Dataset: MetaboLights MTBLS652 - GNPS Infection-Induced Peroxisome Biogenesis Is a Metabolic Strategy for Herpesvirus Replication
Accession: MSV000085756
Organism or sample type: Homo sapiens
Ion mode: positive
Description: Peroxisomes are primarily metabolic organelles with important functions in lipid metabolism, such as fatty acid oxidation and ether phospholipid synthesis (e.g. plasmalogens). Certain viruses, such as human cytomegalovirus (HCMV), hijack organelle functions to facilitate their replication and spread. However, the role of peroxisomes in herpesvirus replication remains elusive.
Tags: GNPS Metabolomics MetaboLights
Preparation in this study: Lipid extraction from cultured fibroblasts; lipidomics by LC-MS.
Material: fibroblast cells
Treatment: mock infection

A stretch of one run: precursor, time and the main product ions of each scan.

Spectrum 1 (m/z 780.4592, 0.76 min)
m/z 763.0193 Th, 100; 664.2901 Th, 13; 644.2833 Th, 10; 586.5068 Th, 5; 508.5457 Th, 4; 661.9502 Th, 4; 743.4481 Th, 4; 741.8025 Th, 3; 722.3754 Th, 3; 548.3947 Th, 3; 393.0728 Th, 2; 662.5423 Th, 2

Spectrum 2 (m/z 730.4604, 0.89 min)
m/z 631.0197 Th, 100; 712.1942 Th, 81; 713.1502 Th, 73; 594.1516 Th, 54; 672.0802 Th, 49; 695.1501 Th, 26; 593.5579 Th, 23; 594.8753 Th, 22; 685.6005 Th, 21; 670.9578 Th, 20; 545.9529 Th, 20; 637.0357 Th, 15; 662.3605 Th, 15; 693.9858 Th, 14

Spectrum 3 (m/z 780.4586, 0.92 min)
m/z 762.9119 Th, 100; 763.4208 Th, 17; 644.0181 Th, 11; 636.2509 Th, 6; 748.2196 Th, 5; 719.0959 Th, 5; 675.1552 Th, 5; 524.9189 Th, 4; 508.5473 Th, 4; 586.2951 Th, 4; 644.6220 Th, 4; 761.9526 Th, 4; 736.3109 Th, 4; 744.8401 Th, 3

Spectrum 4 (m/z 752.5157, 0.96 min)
m/z 735.0568 Th, 100; 734.4827 Th, 20; 277.0406 Th, 10; 690.9747 Th, 6; 320.9539 Th, 5; 617.0599 Th, 5; 622.8553 Th, 4; 616.2576 Th, 4; 308.9630 Th, 4; 615.6187 Th, 3; 684.1454 Th, 3; 353.0602 Th, 3; 647.0751 Th, 3; 717.0560 Th, 3

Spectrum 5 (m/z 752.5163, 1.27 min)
m/z 735.0936 Th, 100; 734.5694 Th, 31; 277.0014 Th, 15; 622.8539 Th, 8; 646.8851 Th, 8; 320.9895 Th, 7; 352.9564 Th, 6; 691.0207 Th, 5; 396.9721 Th, 4; 705.6723 Th, 4; 603.2640 Th, 3; 233.0715 Th, 3; 706.1799 Th, 2

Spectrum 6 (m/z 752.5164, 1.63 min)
m/z 734.8919 Th, 100; 735.4365 Th, 29; 277.1468 Th, 11; 622.8850 Th, 6; 647.0782 Th, 6; 691.2758 Th, 6; 320.9712 Th, 4; 705.8505 Th, 3; 733.9014 Th, 3; 298.9626 Th, 3; 264.9355 Th, 3; 279.0619 Th, 2; 397.0303 Th, 2; 308.9635 Th, 2

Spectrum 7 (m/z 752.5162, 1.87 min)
m/z 735.3127 Th, 100; 734.8101 Th, 91; 277.0271 Th, 15; 690.8834 Th, 10; 320.9172 Th, 9; 308.9430 Th, 7; 705.8142 Th, 6; 603.0291 Th, 5; 265.0804 Th, 4; 623.2023 Th, 4; 352.9126 Th, 4; 396.8218 Th, 3; 440.9390 Th, 3; 323.0268 Th, 2

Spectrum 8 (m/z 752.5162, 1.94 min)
m/z 735.1418 Th, 100; 734.6347 Th, 48; 277.0503 Th, 15; 623.0742 Th, 6; 647.1307 Th, 5; 690.8765 Th, 5; 705.9708 Th, 5; 320.8491 Th, 4; 352.9632 Th, 4; 441.1161 Th, 3; 397.0329 Th, 3; 308.9305 Th, 3; 265.0040 Th, 3; 303.0655 Th, 3

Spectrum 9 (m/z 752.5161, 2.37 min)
m/z 735.1119 Th, 100; 734.5698 Th, 27; 277.0504 Th, 11; 622.9380 Th, 7; 321.0639 Th, 6; 690.9511 Th, 5; 647.0625 Th, 4; 264.9315 Th, 3; 396.8667 Th, 3; 352.9604 Th, 3; 309.0034 Th, 2; 235.0872 Th, 2

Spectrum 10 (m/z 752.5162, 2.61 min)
m/z 734.9077 Th, 100; 735.4341 Th, 28; 277.1213 Th, 12; 321.0247 Th, 8; 691.1978 Th, 7; 623.1356 Th, 5; 352.9060 Th, 3; 265.0219 Th, 3; 396.8510 Th, 3; 733.7884 Th, 3; 309.0895 Th, 3; 233.1060 Th, 2; 454.6919 Th, 2; 647.1251 Th, 2

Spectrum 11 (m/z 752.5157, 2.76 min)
m/z 735.2009 Th, 100; 705.7452 Th, 15; 734.5269 Th, 12; 276.9002 Th, 7; 564.1608 Th, 7; 452.9185 Th, 6; 514.9391 Th, 6; 467.3348 Th, 4; 740.1243 Th, 4; 693.8809 Th, 4; 689.3011 Th, 3; 261.1143 Th, 3; 575.1225 Th, 3; 734.0267 Th, 3

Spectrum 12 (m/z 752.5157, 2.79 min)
m/z 735.1111 Th, 100; 734.2682 Th, 39; 718.6505 Th, 12; 717.5396 Th, 11; 689.1280 Th, 10; 690.5363 Th, 9; 705.6133 Th, 9; 716.1681 Th, 8; 365.0399 Th, 8; 440.9301 Th, 8; 655.7612 Th, 6; 659.9661 Th, 6; 708.2901 Th, 6; 691.3373 Th, 6

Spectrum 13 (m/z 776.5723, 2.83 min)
m/z 758.7936 Th, 100; 759.3895 Th, 32; 502.6657 Th, 18; 757.6388 Th, 12; 309.0154 Th, 11; 740.2817 Th, 10; 659.9749 Th, 8; 266.8775 Th, 8; 618.6977 Th, 8; 746.2887 Th, 8; 707.7510 Th, 8; 713.0412 Th, 8; 281.1375 Th, 6; 748.5213 Th, 6

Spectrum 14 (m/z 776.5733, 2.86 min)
m/z 759.0095 Th, 100; 729.7838 Th, 43; 654.7955 Th, 18; 757.7837 Th, 14; 502.7723 Th, 12; 591.0675 Th, 11; 744.1596 Th, 10; 344.7893 Th, 8; 520.9054 Th, 8; 686.3433 Th, 8; 340.9887 Th, 8; 485.0393 Th, 7; 683.2130 Th, 7; 672.9517 Th, 7

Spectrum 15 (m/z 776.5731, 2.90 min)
m/z 758.9490 Th, 100; 757.8205 Th, 19; 740.3864 Th, 16; 354.9761 Th, 16; 718.6645 Th, 10; 444.7169 Th, 9; 729.7983 Th, 9; 747.2162 Th, 9; 520.0692 Th, 8; 527.7017 Th, 8; 637.5405 Th, 8; 759.5269 Th, 8; 504.2957 Th, 7; 639.9629 Th, 7

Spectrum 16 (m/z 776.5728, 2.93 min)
m/z 759.0178 Th, 100; 729.9171 Th, 18; 758.3450 Th, 18; 645.0273 Th, 11; 370.9925 Th, 10; 740.2364 Th, 10; 590.8785 Th, 8; 327.2146 Th, 6; 671.1411 Th, 5; 388.9502 Th, 5; 544.0510 Th, 5; 634.1128 Th, 4; 450.8059 Th, 4; 300.8402 Th, 4

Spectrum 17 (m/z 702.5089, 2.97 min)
m/z 684.8630 Th, 100; 227.1074 Th, 54; 685.4011 Th, 24; 502.9127 Th, 22; 655.9175 Th, 15; 428.8937 Th, 13; 561.7563 Th, 6; 372.9493 Th, 5; 444.6675 Th, 5; 370.8287 Th, 5; 666.9512 Th, 4; 623.5931 Th, 4; 557.3206 Th, 4; 520.9481 Th, 4

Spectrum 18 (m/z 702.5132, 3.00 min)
m/z 685.1100 Th, 100; 227.1299 Th, 96; 684.4914 Th, 23; 655.9437 Th, 13; 641.0032 Th, 13; 444.8647 Th, 10; 596.1282 Th, 10; 503.1264 Th, 9; 315.1402 Th, 9; 667.0038 Th, 9; 402.8196 Th, 8; 587.9870 Th, 8; 446.8877 Th, 8; 643.2281 Th, 7

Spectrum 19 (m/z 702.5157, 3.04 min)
m/z 685.0302 Th, 100; 227.0760 Th, 45; 655.9984 Th, 11; 503.0108 Th, 11; 641.1783 Th, 9; 428.8455 Th, 8; 684.1713 Th, 8; 309.0516 Th, 6; 446.8938 Th, 6; 431.0613 Th, 6; 264.9174 Th, 5; 352.9355 Th, 4; 546.1550 Th, 4; 269.0973 Th, 4

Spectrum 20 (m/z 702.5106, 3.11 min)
m/z 685.0495 Th, 100; 227.0469 Th, 53; 503.1241 Th, 13; 370.9575 Th, 11; 684.2542 Th, 9; 655.8581 Th, 7; 683.6368 Th, 6; 666.6344 Th, 5; 444.7540 Th, 4; 397.0004 Th, 3; 314.9415 Th, 3; 584.1828 Th, 3; 643.0202 Th, 3; 429.0461 Th, 3

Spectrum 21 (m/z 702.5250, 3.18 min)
m/z 684.7628 Th, 100; 227.0459 Th, 67; 685.2700 Th, 43; 503.1235 Th, 19; 446.8066 Th, 16; 428.8163 Th, 14; 666.0993 Th, 14; 444.8357 Th, 8; 314.9378 Th, 7; 643.2485 Th, 7; 526.8327 Th, 6; 595.9866 Th, 6; 581.0688 Th, 6; 407.6859 Th, 5

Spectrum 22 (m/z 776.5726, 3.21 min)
m/z 758.9432 Th, 100; 729.8646 Th, 17; 758.2396 Th, 12; 662.1942 Th, 11; 428.9817 Th, 11; 740.2793 Th, 9; 731.0883 Th, 8; 654.8835 Th, 8; 503.1540 Th, 7; 757.6262 Th, 7; 639.2793 Th, 6; 593.7563 Th, 5; 702.4623 Th, 5; 673.6121 Th, 5

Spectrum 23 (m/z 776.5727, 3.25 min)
m/z 758.9775 Th, 100; 729.8512 Th, 22; 590.9323 Th, 20; 758.1917 Th, 19; 739.8128 Th, 16; 281.2292 Th, 15; 370.7567 Th, 10; 296.7436 Th, 9; 502.7377 Th, 8; 755.4916 Th, 8; 529.0414 Th, 6; 683.4474 Th, 6; 754.4658 Th, 6; 457.0309 Th, 5

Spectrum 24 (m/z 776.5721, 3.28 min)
m/z 759.0961 Th, 100; 729.9131 Th, 25; 758.2766 Th, 24; 740.4901 Th, 21; 502.8188 Th, 21; 524.0434 Th, 18; 355.1662 Th, 13; 428.9114 Th, 11; 640.1338 Th, 10; 619.8759 Th, 10; 670.9805 Th, 9; 370.7081 Th, 8; 709.1379 Th, 7; 675.6218 Th, 7

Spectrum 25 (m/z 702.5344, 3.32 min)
m/z 685.1818 Th, 100; 428.8627 Th, 28; 684.2968 Th, 27; 656.1766 Th, 23; 666.0197 Th, 15; 227.1945 Th, 14; 503.2050 Th, 14; 581.0413 Th, 9; 371.1565 Th, 8; 444.7208 Th, 8; 666.6447 Th, 6; 640.6667 Th, 6; 282.7686 Th, 5; 624.3333 Th, 5

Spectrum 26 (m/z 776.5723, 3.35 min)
m/z 759.0976 Th, 100; 730.1475 Th, 13; 740.1367 Th, 13; 503.0478 Th, 12; 281.0430 Th, 10; 308.9030 Th, 10; 687.2464 Th, 8; 744.0654 Th, 8; 546.9561 Th, 8; 610.2879 Th, 7; 428.7173 Th, 6; 545.9897 Th, 6; 266.9637 Th, 5; 684.0341 Th, 5

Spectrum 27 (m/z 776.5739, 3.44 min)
m/z 758.9550 Th, 100; 729.8206 Th, 20; 662.0277 Th, 18; 591.2492 Th, 16; 740.3023 Th, 14; 757.9141 Th, 13; 730.4076 Th, 10; 729.1131 Th, 10; 256.9992 Th, 8; 444.9272 Th, 8; 765.0833 Th, 7; 502.9165 Th, 7; 371.2405 Th, 7; 528.5314 Th, 6

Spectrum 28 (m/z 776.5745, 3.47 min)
m/z 758.8480 Th, 100; 729.9579 Th, 23; 444.9008 Th, 14; 590.7255 Th, 10; 354.9733 Th, 8; 502.9362 Th, 8; 491.7667 Th, 8; 673.0201 Th, 7; 451.2899 Th, 7; 737.6688 Th, 7; 301.0883 Th, 5; 683.0328 Th, 5; 740.3298 Th, 5; 724.7891 Th, 5

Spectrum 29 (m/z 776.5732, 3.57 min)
m/z 759.0598 Th, 100; 758.0159 Th, 16; 740.0565 Th, 15; 730.1520 Th, 14; 264.9665 Th, 9; 370.9117 Th, 8; 654.8909 Th, 8; 562.2959 Th, 7; 547.3691 Th, 7; 681.1270 Th, 7; 727.2721 Th, 6; 673.1091 Th, 5; 474.9489 Th, 4; 428.9208 Th, 4

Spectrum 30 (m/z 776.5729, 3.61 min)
m/z 759.0812 Th, 100; 758.0497 Th, 44; 729.7041 Th, 24; 740.3380 Th, 15; 730.4491 Th, 13; 744.3217 Th, 12; 444.7049 Th, 11; 267.1237 Th, 11; 300.8769 Th, 11; 591.0881 Th, 8; 646.3824 Th, 8; 759.7853 Th, 8; 503.2426 Th, 6; 638.5818 Th, 6

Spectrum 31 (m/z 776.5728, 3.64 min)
m/z 759.1136 Th, 100; 757.8726 Th, 24; 503.2025 Th, 19; 730.0190 Th, 19; 739.9525 Th, 19; 370.9055 Th, 17; 758.5635 Th, 16; 591.0095 Th, 10; 655.1530 Th, 10; 735.5011 Th, 9; 695.3928 Th, 9; 298.7826 Th, 8; 280.9153 Th, 8; 698.2026 Th, 7

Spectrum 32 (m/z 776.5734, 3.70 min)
m/z 759.1534 Th, 100; 758.5370 Th, 42; 729.8601 Th, 42; 654.9892 Th, 12; 372.8001 Th, 11; 626.6776 Th, 9; 280.9567 Th, 9; 741.3989 Th, 9; 659.0829 Th, 8; 735.1903 Th, 8; 632.2403 Th, 7; 672.8781 Th, 6; 689.0065 Th, 6; 565.1226 Th, 6

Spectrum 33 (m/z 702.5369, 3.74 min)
m/z 685.0402 Th, 100; 503.0087 Th, 39; 595.9799 Th, 33; 428.9076 Th, 32; 370.9574 Th, 28; 527.1238 Th, 25; 656.0060 Th, 24; 603.0087 Th, 23; 684.4155 Th, 22; 444.7249 Th, 20; 657.2235 Th, 18; 270.8183 Th, 14; 665.9909 Th, 14; 429.9058 Th, 13

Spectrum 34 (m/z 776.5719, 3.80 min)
m/z 759.1705 Th, 100; 590.9658 Th, 13; 716.9507 Th, 13; 370.8963 Th, 11; 740.3481 Th, 11; 631.8745 Th, 10; 729.4645 Th, 10; 730.0064 Th, 9; 444.8398 Th, 7; 502.9146 Th, 6; 396.9785 Th, 6; 451.2743 Th, 5; 266.7867 Th, 5; 399.4432 Th, 5

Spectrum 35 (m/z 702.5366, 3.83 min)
m/z 685.1499 Th, 100; 656.1614 Th, 42; 684.5807 Th, 27; 503.1292 Th, 16; 561.3883 Th, 16; 370.7209 Th, 14; 657.4595 Th, 9; 581.0828 Th, 9; 444.8851 Th, 9; 428.9995 Th, 9; 642.9800 Th, 8; 459.3299 Th, 8; 596.1710 Th, 7; 223.0866 Th, 7

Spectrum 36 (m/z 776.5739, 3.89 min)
m/z 758.9922 Th, 100; 740.2031 Th, 16; 430.9174 Th, 14; 503.0594 Th, 14; 591.2413 Th, 13; 662.0676 Th, 12; 740.7879 Th, 11; 729.9180 Th, 10; 758.0735 Th, 10; 715.0677 Th, 9; 635.0958 Th, 9; 428.8092 Th, 7; 746.3651 Th, 6; 516.2120 Th, 6

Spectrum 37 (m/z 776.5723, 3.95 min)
m/z 758.9815 Th, 100; 758.2246 Th, 51; 591.0929 Th, 29; 729.9615 Th, 21; 502.8680 Th, 20; 654.9918 Th, 15; 647.2130 Th, 10; 296.9124 Th, 9; 430.8795 Th, 9; 684.1103 Th, 8; 676.8215 Th, 7; 771.0287 Th, 7; 602.1172 Th, 7; 672.9537 Th, 6

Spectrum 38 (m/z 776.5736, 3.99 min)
m/z 758.9704 Th, 100; 729.8964 Th, 21; 428.7777 Th, 18; 757.8271 Th, 17; 698.0112 Th, 17; 591.0922 Th, 14; 388.8568 Th, 13; 745.6506 Th, 13; 715.1552 Th, 12; 732.3259 Th, 11; 691.0945 Th, 10; 740.5486 Th, 9; 415.1671 Th, 8; 718.2848 Th, 8

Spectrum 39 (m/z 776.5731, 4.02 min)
m/z 758.9753 Th, 100; 758.4020 Th, 25; 740.3572 Th, 24; 729.9119 Th, 18; 591.0382 Th, 17; 759.5465 Th, 17; 717.3425 Th, 13; 627.2283 Th, 11; 685.1429 Th, 10; 654.9952 Th, 9; 430.7733 Th, 9; 730.4869 Th, 9; 370.8002 Th, 8; 299.0404 Th, 8

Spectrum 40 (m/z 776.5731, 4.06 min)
m/z 758.9067 Th, 100; 744.5826 Th, 15; 729.9949 Th, 10; 502.8804 Th, 9; 280.9324 Th, 9; 707.9279 Th, 9; 760.3162 Th, 8; 371.0617 Th, 8; 739.8985 Th, 7; 388.7363 Th, 6; 308.9246 Th, 6; 671.4929 Th, 6; 757.9275 Th, 6; 538.9116 Th, 6

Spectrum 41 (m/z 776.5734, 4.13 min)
m/z 759.1793 Th, 100; 758.4446 Th, 19; 740.3028 Th, 16; 729.6970 Th, 16; 591.0329 Th, 12; 371.0638 Th, 9; 726.2394 Th, 9; 300.8765 Th, 8; 712.9805 Th, 8; 684.0620 Th, 7; 739.6573 Th, 6; 355.1121 Th, 5; 618.1545 Th, 5; 581.3595 Th, 5

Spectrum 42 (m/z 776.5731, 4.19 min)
m/z 759.0967 Th, 100; 758.1739 Th, 21; 355.1466 Th, 11; 729.8978 Th, 10; 502.7365 Th, 7; 264.8148 Th, 7; 301.0007 Th, 7; 627.0427 Th, 6; 740.3179 Th, 6; 619.1166 Th, 5; 257.1067 Th, 5; 732.6180 Th, 5; 491.0294 Th, 5; 657.0468 Th, 5

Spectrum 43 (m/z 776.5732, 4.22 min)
m/z 759.1000 Th, 100; 730.0486 Th, 14; 740.3317 Th, 13; 758.3361 Th, 8; 715.0909 Th, 8; 502.6837 Th, 7; 300.9591 Th, 7; 370.9471 Th, 5; 265.0184 Th, 5; 573.2958 Th, 5; 729.3671 Th, 5; 757.6826 Th, 4; 388.9486 Th, 4; 292.8723 Th, 3

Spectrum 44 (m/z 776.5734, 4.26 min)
m/z 759.0153 Th, 100; 502.5821 Th, 12; 757.9554 Th, 10; 338.8174 Th, 6; 691.0823 Th, 5; 698.0739 Th, 5; 371.0308 Th, 5; 572.9234 Th, 4; 716.9139 Th, 4; 590.7720 Th, 4; 420.7919 Th, 3; 740.6930 Th, 3; 632.1957 Th, 3; 737.6218 Th, 3

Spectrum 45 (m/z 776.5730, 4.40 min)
m/z 758.9274 Th, 100; 757.9622 Th, 17; 591.2017 Th, 11; 300.9708 Th, 11; 719.4227 Th, 10; 714.9943 Th, 10; 729.8310 Th, 8; 744.2411 Th, 8; 364.3821 Th, 5; 740.4238 Th, 5; 282.8746 Th, 5; 767.5433 Th, 5; 371.0972 Th, 5; 741.1903 Th, 4

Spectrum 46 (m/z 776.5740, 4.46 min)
m/z 758.9286 Th, 100; 729.8986 Th, 26; 758.0339 Th, 22; 698.4891 Th, 9; 678.3188 Th, 8; 355.0668 Th, 8; 551.0466 Th, 8; 740.3625 Th, 8; 610.0830 Th, 7; 644.9611 Th, 7; 535.7764 Th, 6; 714.6719 Th, 6; 441.1404 Th, 6; 718.0264 Th, 6

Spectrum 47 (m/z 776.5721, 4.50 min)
m/z 759.2969 Th, 100; 758.1978 Th, 78; 740.1691 Th, 63; 429.1364 Th, 46; 732.4712 Th, 41; 712.8625 Th, 39; 730.2021 Th, 35; 758.7383 Th, 31; 710.9894 Th, 31; 491.9995 Th, 25; 653.3373 Th, 22; 342.0404 Th, 19; 726.2144 Th, 19; 308.0250 Th, 16

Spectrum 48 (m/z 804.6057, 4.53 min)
m/z 786.3418 Th, 100; 786.8769 Th, 51; 787.4409 Th, 42; 754.7183 Th, 22; 773.8903 Th, 21; 568.2932 Th, 17; 489.0677 Th, 15; 670.1674 Th, 15; 328.7787 Th, 14; 484.9597 Th, 13; 776.9584 Th, 13; 474.0359 Th, 13; 689.9036 Th, 11; 788.3734 Th, 10

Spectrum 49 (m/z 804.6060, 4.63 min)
m/z 786.8132 Th, 100; 785.9717 Th, 36; 548.8265 Th, 24; 770.4789 Th, 19; 761.9880 Th, 13; 757.6974 Th, 11; 606.0060 Th, 10; 741.0591 Th, 10; 742.9882 Th, 10; 524.1217 Th, 10; 448.2793 Th, 9; 414.7937 Th, 9; 618.9493 Th, 8; 672.3647 Th, 8

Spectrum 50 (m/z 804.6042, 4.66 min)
m/z 787.0488 Th, 100; 786.1144 Th, 65; 757.8099 Th, 33; 441.0119 Th, 18; 781.5063 Th, 14; 758.6034 Th, 14; 340.8160 Th, 11; 784.9514 Th, 10; 761.3320 Th, 8; 591.0461 Th, 7; 609.7101 Th, 7; 489.0442 Th, 7; 545.9501 Th, 7; 663.7849 Th, 7

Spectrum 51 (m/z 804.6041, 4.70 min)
m/z 787.2485 Th, 100; 786.6026 Th, 65; 785.9260 Th, 61; 754.6910 Th, 33; 757.7029 Th, 32; 414.9891 Th, 17; 295.2827 Th, 16; 548.8165 Th, 15; 414.4493 Th, 11; 654.3634 Th, 11; 354.9046 Th, 10; 528.7831 Th, 10; 329.1127 Th, 9; 524.2427 Th, 9

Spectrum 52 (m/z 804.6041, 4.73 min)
m/z 787.0048 Th, 100; 785.8598 Th, 33; 488.9074 Th, 20; 757.7034 Th, 12; 758.4423 Th, 11; 415.0014 Th, 10; 740.7728 Th, 10; 355.0420 Th, 8; 743.3589 Th, 7; 591.2161 Th, 6; 626.8587 Th, 5; 423.1972 Th, 4; 768.2071 Th, 4; 701.7192 Th, 4

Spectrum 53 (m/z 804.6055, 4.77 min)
m/z 787.3008 Th, 100; 786.7109 Th, 75; 758.0226 Th, 46; 786.0555 Th, 22; 754.3815 Th, 15; 645.7676 Th, 14; 591.1212 Th, 11; 549.1758 Th, 10; 732.2509 Th, 10; 554.0376 Th, 9; 405.0296 Th, 8; 666.5024 Th, 8; 756.9936 Th, 8; 795.2007 Th, 8

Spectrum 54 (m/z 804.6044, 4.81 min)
m/z 786.9689 Th, 100; 786.1373 Th, 43; 548.8019 Th, 13; 712.8857 Th, 11; 355.0480 Th, 11; 705.8743 Th, 7; 770.0562 Th, 7; 488.9567 Th, 7; 649.4955 Th, 6; 409.8665 Th, 6; 758.0052 Th, 5; 523.7256 Th, 5; 700.1354 Th, 5; 682.7089 Th, 5

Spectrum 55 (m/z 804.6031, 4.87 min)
m/z 786.9673 Th, 100; 786.2615 Th, 47; 760.9157 Th, 31; 548.6257 Th, 29; 524.0791 Th, 29; 689.9553 Th, 24; 364.0319 Th, 23; 710.7509 Th, 20; 488.9296 Th, 20; 414.8457 Th, 19; 329.2010 Th, 19; 429.0463 Th, 18; 562.4886 Th, 18; 705.1749 Th, 14

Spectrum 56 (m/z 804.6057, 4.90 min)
m/z 786.5101 Th, 100; 787.3141 Th, 34; 757.8788 Th, 21; 750.0557 Th, 13; 548.3376 Th, 11; 775.7881 Th, 9; 524.3986 Th, 9; 770.2274 Th, 8; 414.7809 Th, 6; 735.6146 Th, 6; 329.2913 Th, 6; 767.7057 Th, 6; 423.0323 Th, 6; 772.2039 Th, 6

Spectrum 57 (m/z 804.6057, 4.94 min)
m/z 787.2382 Th, 100; 786.4346 Th, 74; 742.9376 Th, 15; 741.0941 Th, 12; 616.1562 Th, 11; 354.9380 Th, 10; 701.0062 Th, 10; 767.8167 Th, 9; 606.4233 Th, 9; 739.8684 Th, 7; 429.1649 Th, 7; 772.2408 Th, 7; 770.7513 Th, 6; 688.2879 Th, 6

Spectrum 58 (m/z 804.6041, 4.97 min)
m/z 786.9105 Th, 100; 786.1672 Th, 50; 743.2897 Th, 30; 329.1393 Th, 23; 758.1520 Th, 23; 488.4025 Th, 19; 439.8607 Th, 12; 655.0676 Th, 11; 691.0471 Th, 10; 373.2082 Th, 10; 509.0250 Th, 10; 699.1937 Th, 10; 364.2253 Th, 10; 725.0367 Th, 10

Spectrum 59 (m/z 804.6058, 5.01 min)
m/z 786.3262 Th, 100; 787.2266 Th, 72; 770.4114 Th, 23; 591.2688 Th, 21; 789.4854 Th, 18; 523.9982 Th, 18; 768.2154 Th, 17; 481.9947 Th, 17; 253.9852 Th, 15; 690.3952 Th, 13; 548.8506 Th, 12; 741.2220 Th, 11; 618.2825 Th, 10; 683.2648 Th, 9

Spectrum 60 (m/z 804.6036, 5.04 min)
m/z 787.1885 Th, 100; 786.0610 Th, 51; 786.6351 Th, 50; 488.7076 Th, 32; 548.9044 Th, 25; 757.9379 Th, 19; 645.2486 Th, 16; 352.8652 Th, 15; 770.5433 Th, 15; 740.6771 Th, 13; 705.4539 Th, 10; 783.7957 Th, 10; 415.1037 Th, 10; 548.0413 Th, 10

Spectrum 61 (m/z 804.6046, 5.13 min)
m/z 787.0910 Th, 100; 786.0652 Th, 48; 488.8968 Th, 31; 562.2459 Th, 23; 339.3189 Th, 10; 396.9154 Th, 9; 662.9371 Th, 9; 741.8726 Th, 8; 546.3566 Th, 8; 548.7853 Th, 7; 329.0515 Th, 6; 568.3095 Th, 6; 770.7826 Th, 6; 423.2935 Th, 6

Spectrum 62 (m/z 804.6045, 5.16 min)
m/z 786.9366 Th, 100; 787.5192 Th, 53; 786.4292 Th, 44; 758.0392 Th, 34; 768.6006 Th, 27; 785.5250 Th, 26; 549.0004 Th, 18; 770.5969 Th, 16; 364.3338 Th, 15; 750.7921 Th, 15; 445.9318 Th, 13; 415.0361 Th, 11; 488.9868 Th, 10; 417.0420 Th, 9

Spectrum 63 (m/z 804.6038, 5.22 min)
m/z 787.1656 Th, 100; 786.2122 Th, 85; 548.4167 Th, 31; 768.0005 Th, 19; 663.2958 Th, 16; 770.7363 Th, 15; 749.7866 Th, 13; 769.2441 Th, 12; 354.9614 Th, 11; 720.4216 Th, 11; 744.6171 Th, 10; 603.0038 Th, 10; 679.6937 Th, 9; 780.6331 Th, 8

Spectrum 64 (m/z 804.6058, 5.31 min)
m/z 787.0107 Th, 100; 786.2908 Th, 72; 770.6609 Th, 16; 683.1017 Th, 13; 742.9935 Th, 11; 488.8974 Th, 11; 767.7877 Th, 9; 719.4881 Th, 9; 757.6169 Th, 8; 745.2766 Th, 8; 590.9601 Th, 8; 754.6831 Th, 7; 627.7003 Th, 7; 740.6690 Th, 6

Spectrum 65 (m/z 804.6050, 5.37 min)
m/z 787.2411 Th, 100; 786.4452 Th, 90; 770.6695 Th, 44; 785.8103 Th, 43; 524.0691 Th, 35; 768.3348 Th, 35; 757.9619 Th, 33; 743.0847 Th, 28; 341.3587 Th, 21; 697.7812 Th, 15; 600.1635 Th, 14; 548.9630 Th, 14; 781.0839 Th, 14; 762.6954 Th, 12

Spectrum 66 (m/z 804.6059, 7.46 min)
m/z 786.9960 Th, 100; 786.1677 Th, 74; 770.5713 Th, 34; 328.9764 Th, 18; 646.5831 Th, 15; 414.9782 Th, 15; 720.1700 Th, 14; 756.6960 Th, 14; 525.0021 Th, 13; 751.7093 Th, 13; 757.8433 Th, 12; 708.1230 Th, 12; 504.6706 Th, 11; 767.3841 Th, 10

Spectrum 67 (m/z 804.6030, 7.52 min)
m/z 787.1478 Th, 100; 786.4662 Th, 77; 785.8642 Th, 43; 547.9467 Th, 15; 547.2574 Th, 15; 733.2819 Th, 13; 488.7379 Th, 10; 759.9007 Th, 10; 524.5615 Th, 9; 610.9973 Th, 9; 770.7928 Th, 9; 344.2640 Th, 8; 671.0474 Th, 8; 741.0651 Th, 8

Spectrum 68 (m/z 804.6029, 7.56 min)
m/z 786.9785 Th, 100; 786.1564 Th, 47; 770.4025 Th, 17; 548.0022 Th, 12; 488.9046 Th, 11; 745.1180 Th, 9; 757.9882 Th, 9; 364.2842 Th, 8; 400.8722 Th, 8; 719.9880 Th, 7; 542.4953 Th, 5; 341.2411 Th, 5; 265.0635 Th, 5; 548.8182 Th, 5

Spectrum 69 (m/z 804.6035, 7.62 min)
m/z 786.8852 Th, 100; 787.4159 Th, 93; 786.2571 Th, 49; 524.1981 Th, 26; 770.5944 Th, 26; 765.8189 Th, 21; 663.0880 Th, 17; 489.0852 Th, 15; 591.1583 Th, 15; 548.1474 Th, 12; 768.1334 Th, 11; 770.0085 Th, 11; 441.0287 Th, 8; 750.4674 Th, 7

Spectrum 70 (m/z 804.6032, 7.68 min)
m/z 787.0176 Th, 100; 786.2564 Th, 74; 767.7333 Th, 16; 770.6718 Th, 15; 329.1173 Th, 13; 758.3967 Th, 12; 757.8807 Th, 11; 489.0331 Th, 11; 548.8431 Th, 11; 590.8297 Th, 11; 726.7228 Th, 10; 669.0724 Th, 9; 285.0754 Th, 8; 754.4975 Th, 8

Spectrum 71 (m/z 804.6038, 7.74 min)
m/z 787.2574 Th, 100; 786.5139 Th, 55; 785.8691 Th, 14; 757.9169 Th, 13; 548.8320 Th, 10; 591.2051 Th, 10; 523.9165 Th, 9; 773.4501 Th, 8; 647.0803 Th, 8; 679.1301 Th, 7; 478.4274 Th, 7; 488.8383 Th, 7; 705.6215 Th, 6; 663.1161 Th, 6

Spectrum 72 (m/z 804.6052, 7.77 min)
m/z 786.9403 Th, 100; 786.1089 Th, 27; 548.1174 Th, 15; 757.7007 Th, 14; 488.8453 Th, 9; 754.7839 Th, 5; 770.3349 Th, 5; 645.1710 Th, 5; 777.0862 Th, 4; 414.9593 Th, 4; 549.1294 Th, 4; 742.2140 Th, 4; 784.9506 Th, 3; 702.7074 Th, 3

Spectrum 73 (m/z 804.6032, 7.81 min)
m/z 786.4155 Th, 100; 787.1727 Th, 62; 785.6557 Th, 45; 548.1974 Th, 31; 523.9509 Th, 22; 762.0136 Th, 20; 754.3601 Th, 17; 591.4014 Th, 12; 548.8474 Th, 11; 682.9836 Th, 10; 654.0828 Th, 7; 689.0280 Th, 7; 586.1133 Th, 7; 686.3789 Th, 7

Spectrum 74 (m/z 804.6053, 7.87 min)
m/z 787.0095 Th, 100; 786.2988 Th, 60; 757.4967 Th, 37; 768.1583 Th, 17; 414.9320 Th, 13; 647.8206 Th, 13; 682.3276 Th, 12; 744.4083 Th, 12; 718.7995 Th, 11; 791.9562 Th, 10; 329.2574 Th, 9; 770.6609 Th, 9; 547.9106 Th, 9; 638.9631 Th, 8

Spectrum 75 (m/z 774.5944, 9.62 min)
m/z 757.3520 Th, 100; 756.8371 Th, 77; 756.1939 Th, 49; 728.0483 Th, 32; 390.2463 Th, 20; 267.0062 Th, 17; 342.9850 Th, 17; 644.0529 Th, 15; 721.1240 Th, 12; 730.7919 Th, 12; 492.7413 Th, 12; 250.9164 Th, 11; 430.9490 Th, 11; 716.3848 Th, 10

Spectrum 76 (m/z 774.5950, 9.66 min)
m/z 756.9658 Th, 100; 756.2768 Th, 23; 729.2468 Th, 13; 354.9680 Th, 11; 739.1769 Th, 11; 342.8418 Th, 11; 534.0277 Th, 9; 547.3083 Th, 8; 411.0391 Th, 8; 475.0870 Th, 8; 638.4929 Th, 7; 378.2080 Th, 7; 471.8680 Th, 7; 755.1847 Th, 6

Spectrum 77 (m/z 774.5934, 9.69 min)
m/z 756.7307 Th, 100; 755.9765 Th, 36; 757.3138 Th, 29; 239.9837 Th, 14; 371.1382 Th, 14; 638.8142 Th, 13; 368.7870 Th, 10; 309.1891 Th, 10; 445.0143 Th, 9; 738.5730 Th, 9; 764.5457 Th, 9; 690.8705 Th, 7; 701.9611 Th, 7; 429.0341 Th, 7

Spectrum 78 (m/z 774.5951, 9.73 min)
m/z 756.6569 Th, 100; 757.2559 Th, 92; 444.7649 Th, 45; 738.3665 Th, 38; 728.1795 Th, 36; 633.1283 Th, 20; 433.4154 Th, 15; 510.5295 Th, 14; 711.2024 Th, 11; 364.9436 Th, 10; 756.0532 Th, 10; 280.9478 Th, 10; 600.2180 Th, 10; 298.2223 Th, 9

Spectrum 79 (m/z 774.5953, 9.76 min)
m/z 757.2411 Th, 100; 756.3046 Th, 96; 659.8892 Th, 20; 638.6420 Th, 19; 364.3363 Th, 17; 281.0472 Th, 15; 444.8779 Th, 12; 516.2014 Th, 11; 720.0862 Th, 11; 741.6584 Th, 11; 738.0125 Th, 11; 629.7507 Th, 10; 590.9914 Th, 10; 655.6169 Th, 9

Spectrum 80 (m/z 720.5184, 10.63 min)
m/z 701.8892 Th, 100; 599.0334 Th, 81; 703.0342 Th, 66; 673.8726 Th, 55; 639.0718 Th, 43; 656.8068 Th, 42; 703.9495 Th, 34; 702.4409 Th, 31; 677.7430 Th, 27; 583.8736 Th, 24; 427.9785 Th, 21; 662.8753 Th, 18; 453.3847 Th, 16; 467.9458 Th, 14

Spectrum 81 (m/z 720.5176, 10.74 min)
m/z 702.4005 Th, 100; 598.8933 Th, 62; 603.1914 Th, 48; 674.4620 Th, 32; 562.0396 Th, 20; 701.1704 Th, 19; 656.9441 Th, 18; 673.9174 Th, 18; 641.9631 Th, 17; 675.3217 Th, 17; 703.0402 Th, 16; 661.4189 Th, 15; 323.2499 Th, 15; 585.4074 Th, 14

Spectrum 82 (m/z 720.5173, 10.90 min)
m/z 702.1918 Th, 100; 702.9600 Th, 65; 692.0975 Th, 42; 674.0871 Th, 41; 599.1127 Th, 40; 547.7176 Th, 31; 491.0058 Th, 25; 607.9615 Th, 23; 688.6028 Th, 21; 674.7951 Th, 20; 679.2982 Th, 19; 517.1310 Th, 18; 459.9586 Th, 18; 564.1642 Th, 16

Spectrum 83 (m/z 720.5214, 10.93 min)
m/z 673.9009 Th, 100; 702.1618 Th, 98; 599.0408 Th, 70; 525.1804 Th, 31; 702.7351 Th, 30; 589.9993 Th, 28; 622.2844 Th, 23; 703.3680 Th, 21; 601.5420 Th, 20; 678.0753 Th, 20; 561.9477 Th, 18; 696.6923 Th, 18; 504.7895 Th, 17; 631.9576 Th, 16

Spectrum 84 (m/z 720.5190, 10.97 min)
m/z 702.1303 Th, 100; 598.9789 Th, 65; 562.1105 Th, 34; 683.7186 Th, 33; 678.0228 Th, 30; 662.1674 Th, 25; 684.3134 Th, 24; 673.8409 Th, 24; 524.2283 Th, 24; 463.0792 Th, 19; 568.2531 Th, 19; 625.0818 Th, 16; 600.3686 Th, 15; 583.8676 Th, 12

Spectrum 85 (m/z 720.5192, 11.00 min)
m/z 702.3224 Th, 100; 599.0433 Th, 55; 524.8737 Th, 20; 466.2311 Th, 18; 673.9071 Th, 16; 568.3472 Th, 15; 675.1137 Th, 15; 621.2465 Th, 14; 613.6705 Th, 13; 562.0814 Th, 12; 659.8744 Th, 12; 654.7667 Th, 11; 598.5038 Th, 11; 678.4160 Th, 10

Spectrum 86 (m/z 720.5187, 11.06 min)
m/z 702.1744 Th, 100; 598.9697 Th, 26; 674.9798 Th, 22; 673.9304 Th, 21; 683.7724 Th, 14; 702.9096 Th, 13; 562.2211 Th, 10; 681.7926 Th, 10; 677.1335 Th, 8; 575.0798 Th, 8; 603.2525 Th, 7; 662.7011 Th, 7; 640.1255 Th, 6; 678.0358 Th, 6

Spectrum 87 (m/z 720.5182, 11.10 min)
m/z 702.2183 Th, 100; 598.8198 Th, 17; 677.6614 Th, 14; 652.6347 Th, 13; 675.1970 Th, 10; 684.7074 Th, 10; 685.2493 Th, 9; 662.8771 Th, 9; 469.5298 Th, 8; 703.6669 Th, 8; 683.7509 Th, 8; 429.0277 Th, 7; 548.8644 Th, 7; 500.7005 Th, 7

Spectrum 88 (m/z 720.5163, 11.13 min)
m/z 598.7771 Th, 100; 702.2123 Th, 48; 673.8560 Th, 20; 701.7018 Th, 17; 705.8165 Th, 13; 614.4139 Th, 13; 679.6724 Th, 12; 639.0444 Th, 9; 649.3675 Th, 9; 476.3659 Th, 8; 282.9521 Th, 8; 623.2780 Th, 8; 674.3921 Th, 7; 663.2006 Th, 7

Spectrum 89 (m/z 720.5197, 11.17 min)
m/z 702.1477 Th, 100; 599.0035 Th, 33; 673.6917 Th, 29; 562.0472 Th, 14; 585.0298 Th, 13; 597.2840 Th, 11; 602.6426 Th, 10; 563.0768 Th, 9; 661.1870 Th, 8; 692.9210 Th, 7; 370.7841 Th, 6; 476.1084 Th, 6; 411.1924 Th, 5; 547.9514 Th, 5

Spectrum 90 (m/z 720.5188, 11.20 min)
m/z 702.2521 Th, 100; 598.9743 Th, 48; 703.1093 Th, 29; 568.1384 Th, 13; 683.8306 Th, 12; 676.1730 Th, 10; 673.8446 Th, 10; 613.7037 Th, 9; 661.3813 Th, 8; 646.4478 Th, 8; 553.1125 Th, 7; 656.5387 Th, 6; 433.0484 Th, 6; 546.0315 Th, 6

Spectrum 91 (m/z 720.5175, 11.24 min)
m/z 702.2012 Th, 100; 598.8978 Th, 37; 673.9282 Th, 30; 674.8008 Th, 26; 562.1967 Th, 21; 703.1053 Th, 20; 585.4780 Th, 18; 681.8559 Th, 15; 584.2795 Th, 13; 639.0121 Th, 11; 656.9446 Th, 10; 619.8594 Th, 9; 336.8824 Th, 9; 686.1102 Th, 9
